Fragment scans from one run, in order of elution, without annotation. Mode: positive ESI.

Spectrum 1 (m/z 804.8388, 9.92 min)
mass,norm. int.
158.961,0.22
226.951,1.00
270.979,0.23
294.131,0.15
294.938,0.33
323.153,0.14
326.866,0.17
362.926,0.41
368.881,0.16
393.289,0.17
404.913,0.14
430.911,0.51
465.926,0.19
466.901,0.18
467.542,0.16
474.947,0.15
488.879,0.17
498.909,0.25
514.874,0.15
525.386,0.15
537.262,0.14
552.804,0.20
567.883,0.18
598.861,0.21
667.914,0.18
692.620,0.14
735.219,0.15
770.829,0.17

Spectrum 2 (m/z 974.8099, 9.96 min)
mass,norm. int.
90.979,0.18
158.962,0.17
226.952,0.60
227.957,0.18
228.951,0.16
239.957,0.14
265.957,0.14
362.926,0.58
363.930,0.14
378.905,0.19
404.904,0.14
415.919,0.18
430.914,1.00
498.902,0.88
566.892,0.75
567.020,0.20
567.910,0.14
568.922,0.17
634.884,0.23
679.567,0.14
702.859,0.29
702.882,0.21
730.338,0.15
770.853,0.26
854.849,0.16
906.856,0.20
923.823,0.14
974.822,0.14

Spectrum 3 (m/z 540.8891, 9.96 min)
mass,norm. int.
90.975,0.12
129.986,0.12
130.985,0.09
135.002,0.08
158.964,0.17
184.884,0.08
198.985,0.07
200.953,1.00
202.963,0.07
209.078,0.10
226.949,0.23
229.098,0.07
249.181,0.09
264.117,0.07
265.964,0.07
266.964,0.12
311.932,0.13
335.092,0.08
338.196,0.08
353.259,0.07
367.189,0.09
393.090,0.06
447.215,0.09
479.316,0.12
510.323,0.07
533.238,0.08
539.284,0.09
539.326,0.09

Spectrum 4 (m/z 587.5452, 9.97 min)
mass,norm. int.
135.115,0.09
158.965,0.15
159.962,0.11
174.947,0.09
182.118,0.12
200.954,0.46
218.921,0.08
226.956,0.12
249.905,0.08
256.252,0.13
258.903,0.08
265.951,0.10
289.162,0.11
315.128,0.11
333.189,0.10
338.932,0.08
374.274,0.09
409.148,0.12
434.882,0.09
460.362,0.09
519.300,0.08
539.289,0.10
584.461,0.16
584.906,0.14
585.354,0.09
585.394,0.14
585.467,0.10
587.549,1.00

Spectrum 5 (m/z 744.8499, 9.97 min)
mass,norm. int.
129.985,0.16
134.067,0.17
200.949,0.13
226.952,1.00
333.950,0.13
336.926,0.54
338.983,0.14
362.936,0.25
369.041,0.17
388.875,0.14
401.930,0.27
404.915,0.53
406.963,0.13
430.908,0.24
459.913,0.16
469.927,0.31
472.902,0.82
473.911,0.29
474.939,0.13
540.896,0.37
573.817,0.17
599.386,0.16
607.389,0.14
608.874,0.17
615.429,0.14
652.862,0.14
715.878,0.17
719.840,0.13

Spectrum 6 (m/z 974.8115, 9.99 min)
mass,norm. int.
123.117,0.12
158.963,0.17
226.950,0.41
229.086,0.11
242.932,0.13
270.986,0.11
317.121,0.13
336.938,0.17
361.764,0.22
362.928,0.26
363.189,0.13
363.913,0.11
401.934,0.11
430.915,1.00
431.922,0.16
485.203,0.14
498.906,0.51
499.921,0.19
566.891,0.46
567.884,0.15
634.879,0.37
676.991,0.13
702.848,0.32
703.879,0.12
704.855,0.14
770.845,0.14
816.917,0.19
953.436,0.12

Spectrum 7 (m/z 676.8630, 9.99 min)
mass,norm. int.
129.991,0.18
158.962,0.16
173.078,0.17
197.080,0.15
200.950,0.44
226.951,0.55
227.961,0.15
228.966,0.15
267.967,0.23
336.927,0.95
337.943,0.17
349.224,0.16
362.924,0.16
364.924,0.15
401.919,0.20
404.914,1.00
406.869,0.14
430.910,0.14
431.907,0.18
462.902,0.15
469.933,0.20
472.901,0.96
502.901,0.15
538.356,0.12
540.901,0.32
566.890,0.16
605.453,0.18
607.232,0.13

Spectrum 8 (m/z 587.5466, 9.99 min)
mass,norm. int.
109.895,0.12
145.966,0.07
157.083,0.10
200.948,0.10
226.955,0.30
265.961,0.24
267.964,0.08
304.192,0.09
315.136,0.09
318.863,0.08
336.926,0.09
401.962,0.09
406.933,0.08
423.318,0.07
429.990,0.08
430.906,0.07
456.956,0.07
522.325,0.07
529.449,0.08
540.878,0.07
541.885,0.07
566.906,0.08
569.387,0.07
584.324,0.09
584.468,0.08
585.200,0.08
585.476,0.14
587.553,1.00

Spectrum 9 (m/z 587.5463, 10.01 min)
mass,norm. int.
125.135,0.13
135.083,0.09
158.965,0.17
187.096,0.08
200.955,0.28
216.917,0.13
226.948,0.27
266.298,0.09
268.932,0.10
298.921,0.08
303.193,0.09
324.212,0.12
336.923,0.21
351.257,0.08
352.829,0.07
383.307,0.10
383.895,0.10
385.191,0.07
404.916,0.11
439.038,0.09
445.340,0.11
469.118,0.07
519.255,0.11
552.312,0.10
584.468,0.06
585.293,0.11
585.479,0.09
587.550,1.00

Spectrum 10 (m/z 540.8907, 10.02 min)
mass,norm. int.
129.987,0.17
132.988,0.16
135.002,0.06
158.967,0.07
165.161,0.07
173.020,0.07
174.952,0.10
200.953,1.00
226.954,0.19
228.948,0.07
232.891,0.07
240.901,0.08
242.947,0.08
243.928,0.06
252.877,0.06
256.262,0.07
265.964,0.07
269.000,0.07
270.979,0.06
283.320,0.06
321.156,0.11
336.923,0.06
369.213,0.05
447.906,0.06
455.375,0.05
473.252,0.07
499.287,0.08
539.298,0.06

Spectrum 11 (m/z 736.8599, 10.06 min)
mass,norm. int.
158.962,0.27
226.951,1.00
265.964,0.16
294.943,0.15
296.939,0.17
309.949,0.16
362.929,0.27
363.959,0.15
404.920,0.14
418.879,0.14
419.319,0.12
430.919,0.27
431.927,0.14
447.910,0.13
454.373,0.15
462.891,0.15
469.372,0.12
566.924,0.13
599.863,0.13
608.864,0.18
634.878,0.20
667.258,0.13
695.335,0.13
702.857,0.13
733.293,0.14
734.312,0.14
734.582,0.16
735.213,0.13

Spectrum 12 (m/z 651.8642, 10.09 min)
mass,norm. int.
65.061,0.13
158.964,0.16
164.915,0.31
166.920,0.19
175.959,0.18
176.104,0.15
200.952,0.15
216.929,0.19
226.951,1.00
227.957,0.16
233.934,0.13
242.925,0.27
243.946,0.55
244.980,0.18
265.964,0.16
294.937,0.19
378.816,0.15
378.959,0.19
379.919,0.15
382.828,0.13
430.894,0.13
529.334,0.19
532.406,0.14
572.935,0.16
583.424,0.16
587.561,0.14
608.890,0.16
649.428,0.14

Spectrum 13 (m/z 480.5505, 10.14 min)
mass,norm. int.
53.947,0.11
158.959,0.05
200.949,0.12
215.074,0.11
234.119,0.10
236.140,0.09
241.240,0.09
264.129,0.13
270.985,0.11
298.897,0.10
336.934,0.17
344.272,0.08
401.267,0.07
404.899,0.09
413.256,0.09
415.269,0.11
423.174,0.09
464.992,0.07
478.255,0.14
478.271,0.11
478.280,0.19
478.787,0.04
478.975,0.05
480.550,1.00

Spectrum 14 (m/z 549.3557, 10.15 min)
mass,norm. int.
129.988,0.16
140.953,0.08
142.937,0.80
144.931,0.09
158.967,0.08
200.956,0.21
216.917,0.09
226.952,0.13
242.923,0.10
243.946,0.08
254.878,0.07
276.938,0.09
329.249,0.10
330.120,0.08
330.178,0.07
337.198,0.11
352.923,0.07
381.225,0.10
491.311,0.08
505.354,0.07
508.553,0.11
509.537,0.08
541.816,0.06
546.458,0.08
547.331,0.11
547.370,0.08
547.414,0.10
549.357,1.00

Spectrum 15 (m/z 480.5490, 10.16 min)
mass,norm. int.
129.990,0.12
162.939,0.12
194.097,0.16
198.188,0.09
208.940,0.10
216.924,0.11
226.956,0.08
252.877,0.09
258.302,0.05
274.925,0.11
281.133,0.07
321.877,0.08
343.273,0.06
352.762,0.05
360.954,0.07
361.181,0.09
362.957,0.11
403.324,0.11
417.215,0.12
420.759,0.10
432.333,0.08
478.427,0.06
480.551,1.00

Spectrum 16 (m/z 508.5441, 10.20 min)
mass,norm. int.
98.118,0.11
107.970,0.12
158.966,0.17
162.941,0.14
177.123,0.11
224.200,0.12
226.940,0.17
230.928,0.13
240.059,0.07
275.166,0.10
305.836,0.12
310.031,0.11
316.321,0.14
333.197,0.11
371.155,0.16
372.176,0.15
372.295,0.06
388.872,0.06
417.159,0.08
418.131,0.06
441.297,0.12
446.375,0.05
450.302,0.09
469.360,0.10
474.319,0.16
506.398,0.11
506.568,0.14
508.547,1.00

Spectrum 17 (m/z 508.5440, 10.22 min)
mass,norm. int.
107.982,0.17
111.043,0.15
129.990,0.12
158.960,0.09
169.038,0.16
200.948,0.14
204.107,0.13
226.960,0.11
243.938,0.10
371.164,0.15
378.216,0.06
423.453,0.07
424.785,0.09
465.229,0.11
469.329,0.08
477.870,0.12
481.885,0.10
503.378,0.09
506.353,0.10
506.414,0.12
506.594,0.09
508.549,1.00

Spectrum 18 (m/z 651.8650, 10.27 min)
mass,norm. int.
158.963,0.39
174.955,0.18
200.945,0.26
216.923,0.16
217.073,0.18
226.951,1.00
228.960,0.15
242.925,0.17
243.941,0.15
265.963,0.27
303.058,0.16
309.029,0.18
336.925,0.30
377.195,0.18
378.282,0.16
385.367,0.18
394.876,0.17
443.771,0.22
445.118,0.16
447.931,0.21
479.146,0.20
531.347,0.48
580.458,0.18
586.477,0.17
587.477,0.16
649.303,0.16
649.409,0.16
649.901,0.24

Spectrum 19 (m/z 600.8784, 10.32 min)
mass,norm. int.
158.966,0.19
167.093,0.13
186.120,0.12
200.945,0.20
226.951,1.00
242.932,0.13
258.897,0.10
270.953,0.09
294.929,0.08
310.167,0.11
345.063,0.09
362.924,0.20
378.827,0.09
393.950,0.11
430.912,0.23
430.964,0.11
434.893,0.08
464.924,0.10
465.203,0.11
465.276,0.10
489.878,0.11
518.995,0.09
566.828,0.13
566.920,0.10
567.925,0.10
579.628,0.09
598.469,0.10
598.811,0.10

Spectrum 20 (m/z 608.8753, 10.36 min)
mass,norm. int.
129.985,0.16
135.002,0.14
195.085,0.13
197.969,0.14
200.954,1.00
222.187,0.16
226.950,0.23
242.922,0.12
265.965,0.22
266.977,0.12
270.971,0.13
290.161,0.14
336.927,0.55
362.926,0.12
401.946,0.15
404.914,0.24
446.916,0.13
472.914,0.12
474.951,0.13
539.058,0.15
541.294,0.93
542.302,0.19
543.288,0.11
544.282,0.16
571.307,0.15
582.872,0.15
588.058,0.12
606.378,0.14

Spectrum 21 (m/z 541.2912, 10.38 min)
mass,norm. int.
125.938,0.12
126.945,0.15
129.986,0.12
132.977,0.15
142.949,0.16
158.964,0.12
174.952,0.12
181.061,0.14
200.951,0.55
210.055,0.13
211.025,0.16
226.954,0.15
240.200,0.18
252.877,0.13
265.951,0.13
270.977,0.14
294.943,0.14
336.941,0.13
379.898,0.14
433.339,0.21
438.352,0.23
439.348,0.13
471.362,0.16
477.327,0.20
478.350,0.12
479.324,0.13
499.656,0.16
541.295,1.00

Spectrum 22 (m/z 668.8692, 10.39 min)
mass,norm. int.
165.893,0.12
174.936,0.14
226.950,1.00
227.943,0.11
268.961,0.14
308.256,0.14
328.891,0.13
336.929,0.14
362.927,0.26
363.935,0.16
383.872,0.12
387.236,0.12
404.921,0.12
430.913,0.35
463.989,0.14
470.317,0.16
477.217,0.17
488.878,0.18
492.069,0.12
498.902,0.38
522.292,0.11
541.296,0.12
566.894,0.14
598.514,0.14
602.493,0.18
605.918,0.12
625.875,0.13
666.498,0.14

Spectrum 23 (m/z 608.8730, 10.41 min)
mass,norm. int.
128.955,0.08
129.987,0.24
145.063,0.08
158.959,0.17
197.975,0.09
200.952,1.00
205.129,0.10
219.101,0.10
226.953,0.27
227.953,0.11
239.963,0.10
252.877,0.11
265.959,0.11
267.065,0.10
268.935,0.08
336.929,0.27
344.010,0.12
354.877,0.08
362.928,0.11
403.908,0.10
404.920,0.11
418.842,0.08
446.880,0.10
474.803,0.11
541.290,0.15
565.377,0.08
582.882,0.09
606.403,0.09

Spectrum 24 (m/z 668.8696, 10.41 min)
mass,norm. int.
90.975,0.20
106.950,0.16
136.179,0.17
158.963,0.17
159.957,0.21
226.950,1.00
227.949,0.21
249.156,0.27
270.972,0.24
294.940,0.27
328.888,0.16
336.934,0.19
362.928,0.48
363.924,0.19
381.291,0.20
387.260,0.17
413.301,0.19
430.916,0.92
431.924,0.17
463.891,0.18
498.900,0.28
532.259,0.19
534.820,0.17
566.899,0.48
601.501,0.17
621.353,0.19
665.306,0.19
666.324,0.26

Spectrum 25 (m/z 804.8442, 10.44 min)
mass,norm. int.
158.962,0.25
200.956,0.15
226.099,0.14
226.951,1.00
244.927,0.13
267.716,0.17
341.343,0.16
362.927,0.33
363.056,0.18
410.160,0.13
426.255,0.19
427.304,0.15
430.913,0.55
431.924,0.17
461.926,0.16
474.934,0.20
485.918,0.17
499.906,0.17
530.865,0.13
535.893,0.14
566.897,0.22
641.844,0.16
651.881,0.15
703.399,0.17
737.077,0.15
739.331,0.15
784.961,0.12
801.867,0.13

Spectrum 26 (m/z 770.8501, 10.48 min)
mass,norm. int.
53.981,0.05
68.096,0.05
158.965,0.19
174.939,0.06
174.957,0.04
226.950,1.00
227.956,0.07
235.129,0.05
265.966,0.10
294.939,0.14
295.931,0.05
325.058,0.04
343.217,0.05
362.233,0.06
362.926,0.67
363.926,0.08
364.946,0.05
395.314,0.05
405.877,0.05
430.914,0.44
431.927,0.05
498.896,0.08
499.371,0.06
566.879,0.06
634.386,0.05
637.258,0.07
639.863,0.05
666.817,0.04

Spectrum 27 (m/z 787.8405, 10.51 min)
mass,norm. int.
158.960,0.17
174.939,0.18
197.987,0.15
226.953,1.00
227.965,0.24
242.918,0.30
243.941,0.25
295.998,0.17
311.928,0.27
313.027,0.15
347.186,0.15
362.920,0.23
375.933,0.15
378.911,0.28
430.914,0.50
443.918,0.14
447.898,0.38
461.914,0.14
481.345,0.19
495.582,0.14
498.946,0.15
515.878,0.15
522.872,0.15
538.920,0.15
544.888,0.16
650.257,0.16
680.425,0.16
785.553,0.25

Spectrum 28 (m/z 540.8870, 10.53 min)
mass,norm. int.
90.981,0.11
119.142,0.10
129.989,0.12
132.993,0.11
158.962,0.45
159.963,0.09
163.155,0.11
173.081,0.10
197.990,0.11
200.953,1.00
200.989,0.14
202.997,0.14
226.949,0.57
242.006,0.13
242.942,0.13
243.942,0.17
266.985,0.14
267.059,0.12
270.973,0.09
298.926,0.10
326.151,0.12
362.924,0.11
428.433,0.13
451.363,0.09
473.124,0.12
473.310,0.11
499.454,0.11
502.487,0.09

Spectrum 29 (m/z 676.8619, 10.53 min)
mass,norm. int.
158.957,0.15
200.952,0.48
226.950,0.87
228.954,0.17
242.926,0.35
258.904,0.16
265.963,0.31
268.947,0.18
270.978,0.23
276.935,0.20
295.163,0.17
331.261,0.16
333.943,0.21
336.927,1.00
337.926,0.38
362.927,0.15
362.947,0.33
379.914,0.27
401.930,0.16
404.917,0.70
434.900,0.19
469.933,0.17
472.910,0.24
498.933,0.16
537.901,0.16
583.883,0.16
634.403,0.30
653.851,0.19

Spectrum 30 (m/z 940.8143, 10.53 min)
mass,norm. int.
200.947,0.24
226.949,1.00
282.956,0.24
294.936,0.37
362.927,0.22
430.912,0.45
430.925,0.51
437.202,0.19
498.898,0.27
499.907,0.41
559.860,0.18
571.495,0.31
582.883,0.18
631.167,0.18
634.890,0.59
650.860,0.30
666.831,0.39
687.446,0.22
719.854,0.19
737.862,0.21
772.849,0.19
802.825,0.23
804.402,0.23
805.023,0.26
817.812,0.20
845.289,0.19
874.655,0.21
896.711,0.20

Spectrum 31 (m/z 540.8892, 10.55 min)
mass,norm. int.
129.978,0.11
129.997,0.11
130.013,0.04
132.988,0.04
135.001,0.32
142.936,0.08
147.038,0.12
158.965,0.15
160.968,0.12
177.094,0.12
200.952,1.00
201.042,0.04
224.099,0.11
226.950,0.46
229.165,0.06
239.954,0.14
265.960,0.41
268.701,0.08
270.973,0.08
292.958,0.07
336.920,0.05
386.188,0.06
393.181,0.17
405.911,0.08
448.812,0.08
473.339,0.08
502.522,0.07
538.573,0.10

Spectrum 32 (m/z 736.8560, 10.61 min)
mass,norm. int.
90.975,0.17
106.962,0.18
158.961,0.38
226.950,1.00
243.940,0.16
253.142,0.14
294.929,0.14
302.984,0.14
336.944,0.14
362.921,0.83
396.923,0.13
430.913,0.49
431.924,0.13
447.909,0.14
463.873,0.13
494.577,0.25
498.902,0.41
501.905,0.13
530.868,0.14
566.884,0.33
592.810,0.14
601.506,0.14
634.888,0.31
638.826,0.15
702.869,0.22
734.518,0.15
734.602,0.13
734.672,0.16

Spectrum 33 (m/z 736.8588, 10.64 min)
mass,norm. int.
158.964,0.34
201.954,0.12
226.951,0.95
227.009,0.13
227.955,0.16
228.948,0.17
260.908,0.14
294.943,0.15
352.908,0.12
362.928,1.00
373.235,0.15
430.915,0.25
430.968,0.15
432.926,0.17
446.874,0.17
447.895,0.14
449.955,0.15
464.854,0.15
472.908,0.16
498.891,0.28
501.950,0.12
530.873,0.15
531.181,0.14
566.895,0.31
634.878,0.34
637.846,0.12
702.837,0.12
733.517,0.14

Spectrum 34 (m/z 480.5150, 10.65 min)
mass,norm. int.
149.072,0.05
158.962,0.09
200.949,0.05
226.953,0.09
228.231,0.06
251.114,0.08
256.262,0.20
270.321,0.08
273.181,0.05
280.000,0.03
284.990,0.08
312.329,0.07
343.128,0.09
344.154,0.12
371.219,0.10
409.192,0.13
413.289,0.09
459.094,0.06
464.427,0.08
470.265,0.09
475.154,0.04
477.017,0.04
477.239,0.04
478.244,0.09
480.513,1.00

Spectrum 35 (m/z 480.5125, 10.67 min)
mass,norm. int.
158.964,0.08
216.923,0.04
223.098,0.09
224.098,0.09
228.240,0.10
254.992,0.12
256.265,0.08
284.289,0.11
293.956,0.10
297.076,0.11
301.010,0.09
322.859,0.04
347.159,0.10
362.949,0.11
409.221,0.08
409.277,0.11
410.292,0.06
433.418,0.04
445.382,0.09
464.496,0.07
478.179,0.10
478.832,0.04
480.514,1.00

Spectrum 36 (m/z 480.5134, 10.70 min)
mass,norm. int.
139.913,0.14
158.967,0.21
216.926,0.19
226.949,0.12
256.265,0.17
300.913,0.13
307.159,0.15
325.072,0.25
326.304,0.14
332.942,0.08
335.219,0.17
343.124,0.12
347.180,0.10
353.371,0.19
358.164,0.09
425.268,0.09
478.243,0.08
478.361,0.14
480.510,1.00

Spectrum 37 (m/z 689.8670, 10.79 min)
mass,norm. int.
158.972,0.13
159.961,0.11
197.970,0.11
200.953,0.15
226.952,1.00
227.949,0.14
230.921,0.14
265.963,0.55
270.976,0.12
294.935,0.11
336.931,0.21
341.903,0.12
362.928,0.16
404.973,0.13
406.913,0.13
418.932,0.11
430.911,0.25
437.184,0.13
455.116,0.11
472.906,0.10
502.874,0.13
510.341,0.10
529.014,0.11
635.893,0.11
645.899,0.11
686.445,0.21
686.584,0.12
687.456,0.11

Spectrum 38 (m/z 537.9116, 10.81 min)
mass,norm. int.
123.980,0.17
129.991,0.77
132.993,0.31
149.045,0.45
158.965,0.76
160.164,0.27
197.975,0.35
200.949,1.00
222.190,0.20
226.948,0.38
227.109,0.21
229.880,0.13
265.959,0.73
266.965,0.37
279.119,0.36
281.057,0.25
282.052,0.40
282.273,0.35
285.956,0.23
299.070,0.43
301.221,0.40
303.228,0.48
375.088,0.26
474.284,0.35
490.478,0.36
535.337,0.52
536.332,0.30

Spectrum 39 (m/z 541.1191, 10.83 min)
mass,norm. int.
107.978,0.19
129.984,0.30
130.990,0.21
150.128,0.10
158.966,0.12
200.952,0.79
202.988,0.16
216.932,0.22
226.953,0.40
228.948,0.16
239.957,0.13
243.932,0.16
244.983,0.14
265.970,0.13
266.971,0.11
268.937,0.13
268.968,0.11
273.070,0.14
294.848,0.15
310.020,0.11
311.005,0.12
321.852,0.15
337.135,0.13
343.144,0.17
379.906,0.13
434.894,0.10
474.218,0.11
541.121,1.00

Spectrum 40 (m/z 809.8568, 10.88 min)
mass,norm. int.
107.971,0.17
150.122,0.15
151.126,0.20
158.962,0.28
159.813,0.16
197.977,0.19
200.954,0.15
226.949,1.00
227.951,0.17
242.940,0.25
265.965,0.34
294.931,0.20
336.923,0.62
362.926,0.43
373.215,0.17
401.935,0.26
404.913,0.30
430.917,0.26
431.914,0.22
466.877,0.18
469.927,0.56
470.924,0.14
514.862,0.15
531.509,0.15
682.483,0.16
699.558,0.16
745.455,0.15
778.119,0.15

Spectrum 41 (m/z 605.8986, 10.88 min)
mass,norm. int.
128.956,0.11
129.984,0.21
131.037,0.13
158.962,0.13
197.975,0.10
200.949,1.00
216.910,0.09
226.948,0.57
227.954,0.12
228.956,0.13
243.937,0.12
244.920,0.11
265.962,0.32
266.931,0.13
266.963,0.13
301.206,0.11
336.926,0.16
336.977,0.12
339.341,0.10
352.911,0.12
361.160,0.10
405.239,0.09
430.920,0.22
447.104,0.13
532.565,0.10
541.118,0.10
592.853,0.10
603.419,0.09

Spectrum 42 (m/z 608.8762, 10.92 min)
mass,norm. int.
120.984,0.11
129.986,0.20
158.964,0.16
162.012,0.10
176.937,0.11
197.974,0.14
200.952,1.00
201.014,0.13
201.960,0.09
202.951,0.12
226.950,0.79
242.920,0.11
249.112,0.13
265.964,0.20
300.223,0.13
311.935,0.10
315.132,0.13
336.938,0.17
345.906,0.11
354.892,0.11
357.160,0.12
362.941,0.09
378.917,0.10
404.923,0.10
430.902,0.11
513.916,0.09
565.409,0.12
605.413,0.11

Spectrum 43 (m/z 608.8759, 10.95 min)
mass,norm. int.
129.989,0.13
158.962,0.31
171.005,0.13
200.951,1.00
218.920,0.12
226.954,0.36
265.962,0.15
267.266,0.12
268.957,0.15
270.973,0.24
294.946,0.14
333.952,0.19
336.926,0.86
379.893,0.16
381.026,0.16
401.934,0.14
402.928,0.12
404.916,0.43
405.921,0.15
451.061,0.12
469.910,0.13
472.897,0.13
473.004,0.16
474.941,0.16
497.403,0.13
573.344,0.17
576.866,0.14
607.284,0.13

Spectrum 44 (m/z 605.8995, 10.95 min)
mass,norm. int.
112.077,0.09
129.985,0.35
158.963,0.36
177.022,0.09
197.970,0.22
198.959,0.11
198.981,0.09
199.001,0.13
200.951,1.00
226.951,0.30
227.955,0.11
237.101,0.09
265.963,0.41
266.970,0.08
267.973,0.08
268.941,0.10
268.967,0.08
282.322,0.10
294.950,0.10
298.907,0.10
327.214,0.14
336.929,0.16
336.970,0.12
352.892,0.10
362.914,0.10
415.261,0.11
557.505,0.10
603.382,0.09

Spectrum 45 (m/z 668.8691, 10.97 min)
mass,norm. int.
158.966,0.09
158.992,0.08
226.951,1.00
228.951,0.07
243.928,0.07
258.897,0.08
260.099,0.07
294.942,0.17
326.898,0.10
353.057,0.08
362.926,0.20
362.983,0.08
363.936,0.10
364.912,0.07
379.909,0.07
394.879,0.07
396.102,0.07
430.916,0.23
432.916,0.08
434.885,0.08
465.216,0.09
498.898,0.21
500.315,0.07
555.435,0.07
567.899,0.07
634.871,0.21
636.385,0.10
667.358,0.12

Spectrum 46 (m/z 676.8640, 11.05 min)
mass,norm. int.
158.959,0.23
200.953,0.59
226.951,0.68
235.133,0.20
242.932,0.22
243.954,0.23
265.966,0.42
268.963,0.35
294.939,0.56
320.864,0.24
333.955,0.23
336.756,0.24
336.928,0.79
338.936,0.20
362.931,0.26
404.922,1.00
404.986,0.23
405.925,0.21
430.913,0.37
447.906,0.20
472.910,0.41
498.915,0.44
541.826,0.24
570.861,0.23
586.092,0.24
647.895,0.22
674.457,0.23
674.566,0.22

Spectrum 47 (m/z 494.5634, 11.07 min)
mass,norm. int.
134.999,0.07
158.965,0.15
217.105,0.06
226.958,0.08
240.126,0.04
242.281,0.07
243.913,0.07
280.306,0.07
293.206,0.06
295.141,0.06
311.173,0.04
357.205,0.06
359.149,0.05
360.315,0.06
389.197,0.06
425.294,0.06
436.256,0.05
491.076,0.03
491.266,0.03
491.319,0.03
492.312,0.08
492.378,0.04
492.851,0.02
494.565,1.00

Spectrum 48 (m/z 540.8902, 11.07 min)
mass,norm. int.
129.994,0.18
130.990,0.13
135.002,0.15
158.964,0.13
174.952,0.16
197.972,0.17
198.976,0.16
200.950,1.00
200.983,0.13
202.951,0.15
226.922,0.12
226.947,0.34
227.973,0.15
237.104,0.14
242.922,0.14
246.115,0.18
266.982,0.18
269.958,0.14
271.985,0.14
277.173,0.15
291.161,0.14
299.310,0.15
311.163,0.15
473.243,0.15
503.288,0.14
537.575,0.14
538.337,0.14
538.582,0.14

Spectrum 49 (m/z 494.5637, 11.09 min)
mass,norm. int.
124.113,0.08
158.961,0.14
174.962,0.09
216.924,0.08
218.915,0.06
225.133,0.04
226.949,0.18
236.133,0.05
242.283,0.09
289.181,0.10
343.206,0.05
357.156,0.07
359.175,0.04
412.827,0.08
437.279,0.09
490.212,0.05
491.296,0.05
492.285,0.07
492.510,0.06
492.881,0.07
494.564,1.00

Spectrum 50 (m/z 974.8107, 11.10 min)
mass,norm. int.
158.964,0.07
175.940,0.06
226.951,0.57
228.960,0.06
242.922,0.09
311.264,0.07
362.925,0.28
416.231,0.06
430.913,1.00
431.915,0.10
434.757,0.07
438.241,0.06
498.898,0.33
501.914,0.07
556.853,0.07
566.888,0.54
567.898,0.11
568.836,0.08
568.887,0.09
634.879,0.24
702.856,0.19
703.867,0.06
705.854,0.06
770.870,0.13
799.845,0.06
828.801,0.08
838.872,0.08
908.474,0.06

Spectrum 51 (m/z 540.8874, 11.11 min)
mass,norm. int.
90.973,0.04
106.948,0.11
129.987,0.12
132.090,0.07
135.000,0.10
140.965,0.08
158.962,0.37
160.968,0.08
197.977,0.11
200.952,1.00
226.950,0.34
239.966,0.09
243.947,0.09
265.960,0.18
305.223,0.04
314.122,0.06
320.069,0.08
377.241,0.08
378.955,0.04
389.291,0.04
394.986,0.09
401.180,0.07
405.918,0.08
418.239,0.07
517.383,0.12
520.874,0.04
538.614,0.06

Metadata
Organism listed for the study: Scleractinia
Acquired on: maXis
Preparation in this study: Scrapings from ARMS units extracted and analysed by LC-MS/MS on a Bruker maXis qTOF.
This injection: setting: coral reef with pH gradient, Papua New Guinea; method: maXis qTOF LC-MS; material: ARMS unit scrapings
Project: Papua New Guinea pH gradient ARMS
